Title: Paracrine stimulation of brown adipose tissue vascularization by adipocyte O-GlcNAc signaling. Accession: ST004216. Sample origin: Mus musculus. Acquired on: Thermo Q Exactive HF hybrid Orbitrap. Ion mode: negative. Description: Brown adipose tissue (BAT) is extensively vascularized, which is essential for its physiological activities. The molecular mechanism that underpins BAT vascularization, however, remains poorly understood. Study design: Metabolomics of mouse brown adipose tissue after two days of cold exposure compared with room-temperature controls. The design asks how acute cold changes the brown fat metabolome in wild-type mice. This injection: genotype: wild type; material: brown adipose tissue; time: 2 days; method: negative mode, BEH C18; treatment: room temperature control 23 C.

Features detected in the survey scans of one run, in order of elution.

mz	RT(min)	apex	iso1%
285.243	9.16	1.5e5	16
345.243	9.16	8.9e4	29
437.114	9.16	5.5e4	27
583.118	9.16	4.0e4	38
311.538	9.16	3.7e4	-
464.133	9.16	2.7e4	-
463.117	9.16	2.3e4	-
431.170	9.16	1.7e4	-
606.420	9.16	1.4e4	-
249.997	9.16	1.3e4	-
98.939	9.16	1.2e4	-
330.221	9.16	4.2e4	-
487.135	9.16	3.7e4	-
505.101	9.16	2.9e4	-
384.221	9.16	2.3e4	-
532.120	9.16	1.3e4	-
332.218	9.16	1.3e4	-
397.296	9.16	1.2e4	-
381.113	9.18	1.5e5	29
389.231	9.18	3.7e4	-
237.186	9.18	2.8e4	-
361.133	9.18	2.5e4	-
569.273	9.18	1.6e4	-
357.220	9.18	1.2e4	-
339.254	9.18	1.2e4	-
284.223	9.18	2.3e4	-
337.199	9.20	2.2e5	14
354.190	9.20	1.5e5	16
685.263	9.20	6.4e4	31
405.187	9.20	3.8e4	-
327.170	9.20	2.8e4	-
753.251	9.20	2.4e4	-
277.123	9.20	2.3e4	-
473.174	9.20	1.5e4	-
353.200	9.21	2.9e5	16
455.241	9.21	9.9e4	-
529.331	9.21	7.7e4	36
593.273	9.21	3.9e4	-
584.357	9.21	3.6e4	-
327.164	9.21	1.6e4	-
